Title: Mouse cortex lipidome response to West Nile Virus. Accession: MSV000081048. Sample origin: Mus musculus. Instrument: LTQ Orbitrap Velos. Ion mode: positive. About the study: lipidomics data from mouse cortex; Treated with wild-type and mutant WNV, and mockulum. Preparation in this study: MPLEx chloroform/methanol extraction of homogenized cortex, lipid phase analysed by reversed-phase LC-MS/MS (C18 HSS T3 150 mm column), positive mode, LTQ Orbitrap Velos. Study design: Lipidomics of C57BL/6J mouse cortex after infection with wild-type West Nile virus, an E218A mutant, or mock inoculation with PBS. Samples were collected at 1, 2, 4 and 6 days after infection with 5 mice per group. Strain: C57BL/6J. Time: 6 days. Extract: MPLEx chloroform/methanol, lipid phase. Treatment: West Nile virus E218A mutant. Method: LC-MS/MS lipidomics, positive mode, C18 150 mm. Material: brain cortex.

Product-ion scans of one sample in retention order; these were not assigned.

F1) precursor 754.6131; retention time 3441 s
TALL: 574.653,592.603,630.659. MEDIUM: 657.686,576.745,736.668,629.501,613.561. SHORT: 562.568,487.217.

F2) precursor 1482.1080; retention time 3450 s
TALL: 753.637,729.648,752.596,728.657,730.670,754.566,390.267. MEDIUM: 339.248,1002.787,393.442.

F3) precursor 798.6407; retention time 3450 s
TALL: 755.527,657.591. MEDIUM: 616.698,618.735,675.636,617.674,414.334,265.204,739.639. SHORT: 505.268.

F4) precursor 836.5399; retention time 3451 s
TALL: 777.553,651.551. MEDIUM: 653.613. SHORT: 656.687,674.696.

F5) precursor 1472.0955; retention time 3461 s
TALL: 579.622,752.568,720.564,392.365,970.728. MEDIUM: 361.238,1331.133,1454.139,611.505. SHORT: 1086.978.

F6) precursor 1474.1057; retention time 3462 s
TALL: 580.609,753.548,752.539,754.512,579.588,393.327,581.663,392.245,721.494,722.614.

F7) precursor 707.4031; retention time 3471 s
TALL: 351.323,690.333,322.002,333.315. SHORT: 237.136,351.946,184.110,263.282,609.560,350.686.

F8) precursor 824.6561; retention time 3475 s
TALL: 184.073,264.268. MEDIUM: 185.077,278.284,125.000,186.076. SHORT: 252.268,292.300,282.278.

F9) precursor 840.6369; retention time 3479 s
TALL: 184.030,556.343. MEDIUM: 678.858,185.112,534.436,746.670,628.043,798.717. SHORT: 655.547,508.350.

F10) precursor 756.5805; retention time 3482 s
TALL: 615.576,697.487,614.466. MEDIUM: 737.639,658.623,657.569,738.669,390.181,573.605,391.319.

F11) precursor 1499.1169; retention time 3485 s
TALL: 754.565,605.531,746.487,613.549,606.531,753.600. MEDIUM: 747.682,607.592,752.558,392.241.

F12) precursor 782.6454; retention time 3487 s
TALL: 184.073,262.253,263.256. MEDIUM: 264.258,602.577. SHORT: 250.253,146.982,251.256,281.265,280.264.

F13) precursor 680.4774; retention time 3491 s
TALL: 662.902,663.532,370.355,490.756,186.078,213.183,619.758,156.966,239.160,200.202.

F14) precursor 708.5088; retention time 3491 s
TALL: 552.331,608.394,496.269,551.328,495.266,664.457. MEDIUM: 607.391.

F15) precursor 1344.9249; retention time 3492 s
TALL: 1327.318,1327.969,1061.039,1216.975,1126.883,1019.137. MEDIUM: 712.466,692.684,1265.117,1283.632.

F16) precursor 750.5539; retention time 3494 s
TALL: 608.591,609.578,607.598,606.624. MEDIUM: 707.642,390.227. SHORT: 663.386,364.332,605.650.

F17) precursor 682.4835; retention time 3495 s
TALL: 394.065,171.121,347.167,665.929,397.257,497.526,233.128,620.817,271.223,502.555.

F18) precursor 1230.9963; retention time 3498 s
TALL: 1212.957,1214.048,863.793,604.064,704.557,264.153,596.502,626.544,637.177,1023.785.

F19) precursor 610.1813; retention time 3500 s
TALL: 355.070,285.009,221.084,149.045,299.062. MEDIUM: 281.051,239.095,400.985,415.036,418.995.

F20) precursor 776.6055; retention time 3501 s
TALL: 184.065,392.336,733.558. MEDIUM: 635.598. SHORT: 758.596,511.423,465.143,538.384,656.757,508.175.

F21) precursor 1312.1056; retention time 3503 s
TALL: 821.635,1294.418,1027.565,661.617,1194.087,596.612,1255.151,852.892,1222.019,947.548.

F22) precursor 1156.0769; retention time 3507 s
TALL: 589.600,588.641,1137.871,505.299. MEDIUM: 1138.780,548.951,733.577,498.430,717.643,1096.994.

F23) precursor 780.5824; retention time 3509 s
TALL: 600.605,390.269,618.657,762.684,393.294,391.304,392.278. MEDIUM: 639.602,394.328,388.284.

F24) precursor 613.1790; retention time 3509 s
TALL: 358.067,357.067,356.070,355.069,149.045,221.084,286.009,287.006,285.009,223.080.

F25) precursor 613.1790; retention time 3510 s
TALL: 595.663,357.111,594.652,358.077. MEDIUM: 356.103,355.089,580.266. SHORT: 282.116,550.578,568.628.

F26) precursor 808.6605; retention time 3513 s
TALL: 628.667,646.695,264.306. MEDIUM: 630.710,790.703.

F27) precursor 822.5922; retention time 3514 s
TALL: 681.710. MEDIUM: 763.587,804.893. SHORT: 660.557,779.520,184.148.

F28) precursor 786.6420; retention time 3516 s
TALL: 184.073,294.315. SHORT: 727.505.

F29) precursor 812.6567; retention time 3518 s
TALL: 184.073,207.998. MEDIUM: 605.550,120.966,185.077,627.532,146.981. SHORT: 629.539,110.021,714.467.

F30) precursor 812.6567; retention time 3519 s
TALL: 627.605,714.607,725.537,753.631,207.930,605.581,794.553,184.028. MEDIUM: 671.594,754.650.

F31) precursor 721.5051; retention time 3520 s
TALL: 184.073,580.535. MEDIUM: 185.076. SHORT: 579.536,95.086,133.131,319.139,144.114,678.908,231.292.

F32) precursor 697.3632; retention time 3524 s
TALL: 680.348,311.319,340.006. MEDIUM: 305.380,678.745,599.760. SHORT: 209.152,235.251,641.379,441.372.

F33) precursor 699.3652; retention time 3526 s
TALL: 682.344,323.281,324.288,325.306,681.411. MEDIUM: 341.951,339.991,305.354,340.968,307.276.

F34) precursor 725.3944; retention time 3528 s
TALL: 627.584. MEDIUM: 563.622,689.761,683.459,628.540,483.293,708.645,287.192,707.621,447.415.

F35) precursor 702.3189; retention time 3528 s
TALL: 339.289,313.273,702.321. MEDIUM: 364.260,390.277,311.258,95.085,266.285. SHORT: 109.101,265.254.

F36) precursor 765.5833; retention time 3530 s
TALL: 765.585,262.253. MEDIUM: 184.073,263.256. SHORT: 185.077,250.253,667.472,186.078,280.263,264.268.

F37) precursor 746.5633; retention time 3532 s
TALL: 605.570. MEDIUM: 183.966,746.574,649.599. SHORT: 606.687.

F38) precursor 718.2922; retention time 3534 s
TALL: 699.707,378.307,379.243,392.308. MEDIUM: 184.063,339.213,340.365,661.595,576.482,700.435.

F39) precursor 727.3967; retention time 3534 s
TALL: 547.576,565.685,629.706,522.590,666.725,597.617,584.471,288.034,669.516,628.553.

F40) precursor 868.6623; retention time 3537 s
TALL: 183.989,184.992. MEDIUM: 868.673,781.603,661.617,770.656,683.652,185.968,207.994,583.337.

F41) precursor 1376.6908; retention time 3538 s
TALL: 1359.152,1110.942,1341.094,1357.964,1069.887,740.522,653.808,1120.682,801.457,1316.899.

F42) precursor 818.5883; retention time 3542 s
TALL: 775.531,677.648. MEDIUM: 508.323,695.546,399.225,794.307,184.123,664.381,755.876. SHORT: 759.383.

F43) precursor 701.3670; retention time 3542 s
TALL: 684.479,325.376,683.528,682.505,323.293,324.325,665.841. MEDIUM: 342.055,603.681,641.761.

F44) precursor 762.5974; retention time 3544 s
TALL: 183.998. MEDIUM: 762.599. SHORT: 638.725,184.984,524.277,266.240.

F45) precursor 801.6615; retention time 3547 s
TALL: 801.658,758.661. MEDIUM: 184.072,660.655,678.700,742.729,185.045,757.551,389.277,783.987.

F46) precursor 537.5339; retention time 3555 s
TALL: 537.527. MEDIUM: 281.246,467.193,255.238,240.164,226.170,383.400,489.806,519.569. SHORT: 271.264.

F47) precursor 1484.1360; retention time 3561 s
TALL: 780.580,781.603,392.233,389.274. MEDIUM: 704.552,955.959,1031.920,705.547,393.268,639.590.

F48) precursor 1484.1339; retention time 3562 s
TALL: 780.593,392.253,704.493,389.248,639.683. MEDIUM: 1030.778,563.683,762.683,781.565,954.802.

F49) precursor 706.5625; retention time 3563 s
TALL: 393.333,394.310,392.326,688.576. MEDIUM: 314.263,313.264,315.281. SHORT: 184.018,365.350.

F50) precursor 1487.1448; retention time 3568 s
TALL: 782.651,781.758,392.318,783.609,780.863,393.403,390.397,1469.230,956.968. MEDIUM: 957.730.

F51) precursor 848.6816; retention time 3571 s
TALL: 184.046,690.009,663.508,789.294,466.228,652.635,643.725,565.156,580.418,805.681.

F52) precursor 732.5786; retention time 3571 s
TALL: 184.073,368.324,369.326,367.320. MEDIUM: 365.264,340.292,364.260. SHORT: 366.267,339.288,266.284.

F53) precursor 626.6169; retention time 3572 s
TALL: 608.618,626.617,340.245. MEDIUM: 609.431,339.257,262.204,341.319,563.560,269.255,581.454.

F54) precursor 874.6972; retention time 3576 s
TALL: 689.596,815.598,814.556,856.705. MEDIUM: 776.555,787.466,409.238,811.895,624.793,832.206.

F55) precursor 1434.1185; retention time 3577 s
TALL: 730.568,731.577,704.567,705.560,392.246,981.829,364.245. MEDIUM: 563.716,927.914,926.853.

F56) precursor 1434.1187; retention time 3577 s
TALL: 730.641,704.547,392.260,980.874. MEDIUM: 364.298,926.897,589.527,367.453,563.645. SHORT: 313.268.

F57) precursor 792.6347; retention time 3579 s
TALL: 183.991,184.995,651.609. MEDIUM: 185.975.

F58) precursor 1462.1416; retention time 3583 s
TALL: 731.620,730.620,732.595,392.292,981.870. MEDIUM: 982.943,393.353,591.648,590.651,589.550.

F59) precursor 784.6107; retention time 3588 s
TALL: 604.698,622.704,643.665,767.024,725.428,661.312,602.636,620.599. MEDIUM: 264.307,621.652.

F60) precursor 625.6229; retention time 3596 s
TALL: 607.662,339.349,314.389,565.601. MEDIUM: 590.135,617.215,207.171,222.813,313.260,451.198.

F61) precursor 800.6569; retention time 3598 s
TALL: 636.710,740.587,782.727,757.558,184.125,766.236,615.471,474.411,222.154,428.464.

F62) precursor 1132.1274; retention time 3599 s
TALL: 499.341,498.425,1113.679,1069.079,305.957,1053.248. MEDIUM: 505.333,476.219,1095.974,477.227.

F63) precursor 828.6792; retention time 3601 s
TALL: 810.704,785.668,687.638. MEDIUM: 769.634,685.832,828.672,184.064,705.624,811.794,666.739.

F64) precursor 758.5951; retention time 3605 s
TALL: 368.324,369.327,367.320,184.073,617.586,391.279. MEDIUM: 390.276,392.281,97.101,340.293.

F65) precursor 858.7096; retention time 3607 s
TALL: 264.268,602.583,252.267. MEDIUM: 620.592,282.280,604.605,207.998,590.582,356.348,602.064.

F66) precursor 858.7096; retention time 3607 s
TALL: 782.635. MEDIUM: 620.617,800.666,673.586. SHORT: 638.741,840.688.

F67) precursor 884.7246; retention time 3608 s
TALL: 264.268,628.601. MEDIUM: 252.268,616.602,646.598,282.279,807.902. SHORT: 412.818,753.107,592.731.

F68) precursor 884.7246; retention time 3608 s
TALL: 808.741,646.618,826.758. MEDIUM: 664.565,868.386,849.867,848.664. SHORT: 526.399,575.627,810.230.

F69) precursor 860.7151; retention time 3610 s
TALL: 784.679. MEDIUM: 622.819,783.709,621.617,785.636,823.903,675.702. SHORT: 802.780,549.977,651.343.

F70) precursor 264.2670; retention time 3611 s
TALL: 246.217,121.116,246.930. MEDIUM: 222.047,166.205,153.078.

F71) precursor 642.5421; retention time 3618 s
TALL: 624.618,597.552,625.711. MEDIUM: 385.394,262.258,264.203,579.529,240.200,568.551,522.590.

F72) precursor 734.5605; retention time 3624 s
TALL: 593.587,184.000,592.609. MEDIUM: 591.609.

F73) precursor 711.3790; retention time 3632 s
TALL: 337.283,694.336,339.955. MEDIUM: 319.288,693.591,666.489. SHORT: 665.474,692.067,613.680,591.683.

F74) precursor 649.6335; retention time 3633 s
TALL: 591.612,631.615,593.231. MEDIUM: 339.289,632.622,589.461,506.473,265.325. SHORT: 293.269,603.647.

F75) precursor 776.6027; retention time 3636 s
TALL: 635.587,385.273,184.073,652.599,392.291. MEDIUM: 633.577,294.315,634.583,733.511,185.077.

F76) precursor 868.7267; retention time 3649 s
TALL: 792.704,810.671. MEDIUM: 183.946,832.733,630.673,648.599,833.735,834.755. SHORT: 793.516.

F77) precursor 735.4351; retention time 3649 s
TALL: 184.003,380.340,719.411,379.388,718.505,322.000,362.346. MEDIUM: 185.068,361.321. SHORT: 717.545.

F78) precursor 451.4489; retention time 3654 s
TALL: 397.420. MEDIUM: 377.379. SHORT: 379.372,398.294.

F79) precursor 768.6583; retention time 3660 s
TALL: 264.269,265.272,266.275. MEDIUM: 252.268,253.272,282.279,283.283. SHORT: 284.286,254.276,590.615.

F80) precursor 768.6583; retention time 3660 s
TALL: 588.608,606.572,265.201,264.200,587.613. MEDIUM: 586.601,590.600,605.590,266.210. SHORT: 589.603.

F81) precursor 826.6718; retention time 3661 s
TALL: 826.663,184.073. MEDIUM: 146.981. SHORT: 125.001,643.568,115.890,599.959,767.821,804.295,653.616.

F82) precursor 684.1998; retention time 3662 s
TALL: 359.028,341.017,355.070,221.084,429.089,149.045,225.043,285.009. MEDIUM: 239.095,299.061.

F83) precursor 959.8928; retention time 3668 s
TALL: 899.775,941.765,371.144,346.383,603.648,836.897,843.986,900.967,924.992,693.589.

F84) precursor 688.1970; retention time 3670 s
TALL: 361.025,343.015,357.067,149.045,363.022,359.032,362.026,221.084,360.028,223.080.

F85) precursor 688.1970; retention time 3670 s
TALL: 652.552,261.149,169.111,670.571,265.237,387.305. MEDIUM: 282.144.

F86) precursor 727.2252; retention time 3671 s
TALL: 628.670,629.744,615.598,709.825,710.856,564.855,364.334,691.519,669.878,355.047.

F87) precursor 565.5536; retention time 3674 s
TALL: 309.361,281.291. MEDIUM: 310.295,493.686,282.341,299.222,251.136,327.339,407.420,341.140.

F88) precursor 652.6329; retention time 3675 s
TALL: 341.261,342.266,634.598. MEDIUM: 197.165,159.074,267.170,169.139,368.227,185.044,182.987.

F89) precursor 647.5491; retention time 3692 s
TALL: 629.619,288.262,342.377,289.242,287.234,343.316. MEDIUM: 341.305,363.222,362.264,270.252.

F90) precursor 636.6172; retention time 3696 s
TALL: 265.272,264.268,266.275,253.272,283.282,252.268. MEDIUM: 282.279,284.285,618.609,254.275.

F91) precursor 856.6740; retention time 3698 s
TALL: 797.682,184.005,838.143,796.836,769.414. MEDIUM: 838.827,820.804,839.837,502.367,574.534.

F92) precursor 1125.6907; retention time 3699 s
TALL: 955.601,1011.696,899.458,1067.784. MEDIUM: 843.466,1064.330,956.484,1097.862,1012.745,1025.842.

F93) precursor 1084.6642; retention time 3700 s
TALL: 1067.561,1011.598. MEDIUM: 449.314. SHORT: 1041.938,1068.276,434.465,446.154,1023.245,478.311,507.412.

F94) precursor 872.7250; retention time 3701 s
TALL: 184.073,264.268. MEDIUM: 185.077,186.078,252.267. SHORT: 863.417,747.209,306.253,760.461,117.843.

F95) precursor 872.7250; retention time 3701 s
TALL: 836.707,854.601,838.760,829.672. MEDIUM: 837.765,812.624,425.244,743.363,749.623,456.441.

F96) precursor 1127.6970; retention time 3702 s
TALL: 1013.655,957.570,956.608,1012.607,1069.853,901.400. MEDIUM: 1067.760,1068.796,1109.967,1011.520.

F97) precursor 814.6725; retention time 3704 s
TALL: 652.639,796.744,629.495,673.722,651.667,771.594. MEDIUM: 650.916,184.076,716.564,634.737.

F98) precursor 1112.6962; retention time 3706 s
TALL: 843.392,787.330,899.454,731.268. MEDIUM: 955.518. SHORT: 675.202,619.139.

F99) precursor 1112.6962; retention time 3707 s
TALL: 1011.571,1067.657,955.517. MEDIUM: 899.513.

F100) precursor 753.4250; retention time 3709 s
TALL: 709.722,734.476,736.653,655.657,419.387,695.801,695.134. MEDIUM: 430.487,571.361,641.879.

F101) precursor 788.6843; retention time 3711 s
TALL: 184.001,626.773,732.231. MEDIUM: 647.662,770.711,624.780,603.653,625.667,745.574. SHORT: 676.348.

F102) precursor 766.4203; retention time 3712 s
TALL: 264.268. MEDIUM: 184.073,625.517,252.268,668.473,339.289,282.279. SHORT: 164.007,109.101,97.101.

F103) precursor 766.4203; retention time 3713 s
TALL: 625.575,723.654,668.547,641.640,586.616,264.244,748.178,619.740,604.605. MEDIUM: 588.593.

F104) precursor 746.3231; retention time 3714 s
TALL: 605.553,183.990. MEDIUM: 728.571,604.623,703.374,727.542. SHORT: 407.368,647.530,379.283,463.360.

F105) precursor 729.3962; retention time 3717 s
TALL: 712.427,352.350,390.357,351.311,710.610,711.587. MEDIUM: 334.689,342.040,657.835,671.267.

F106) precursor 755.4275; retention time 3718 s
TALL: 711.595,697.646,736.696,614.640,737.599,712.629. MEDIUM: 738.698,640.454,613.486,500.359.

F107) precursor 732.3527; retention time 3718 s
TALL: 732.353,184.073. SHORT: 369.335,341.305,543.848.

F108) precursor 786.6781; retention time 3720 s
TALL: 624.643,184.063,727.423,645.617. MEDIUM: 743.410,768.774,208.008. SHORT: 699.532,606.682,579.592.

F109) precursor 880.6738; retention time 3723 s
TALL: 793.520,183.959. MEDIUM: 837.485,794.124. SHORT: 821.735.

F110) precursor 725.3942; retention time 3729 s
TALL: 351.325,708.312,333.340,339.952. MEDIUM: 707.547.

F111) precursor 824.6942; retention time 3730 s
TALL: 806.714,765.497,644.746. MEDIUM: 643.737,683.719,662.770,807.574,641.566,642.762. SHORT: 661.603.

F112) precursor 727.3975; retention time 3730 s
TALL: 710.268,351.414,353.381,352.404. MEDIUM: 708.672,339.880,333.388,342.060,629.617,341.133.

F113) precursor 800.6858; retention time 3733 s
TALL: 782.655. MEDIUM: 659.693,184.084,620.702. SHORT: 741.600,757.572,619.630,638.650.

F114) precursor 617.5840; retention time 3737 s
TALL: 307.261,599.610,333.340,309.338,305.331. MEDIUM: 279.270,600.561,264.228,265.233,327.351.

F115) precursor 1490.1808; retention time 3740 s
TALL: 758.623,1376.814,732.651,1430.379,839.636,983.145,838.810,392.376,1447.039,698.310.

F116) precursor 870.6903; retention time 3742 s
TALL: 183.950. MEDIUM: 811.712. SHORT: 852.015,630.626,810.830,578.596,606.546,853.482,504.371,532.455.

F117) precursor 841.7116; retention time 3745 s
TALL: 787.376. MEDIUM: 731.334. SHORT: 783.671.

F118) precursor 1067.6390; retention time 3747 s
TALL: 899.454,955.518,843.391,787.331. MEDIUM: 417.286,1011.582,925.463,542.559,778.820,537.604.
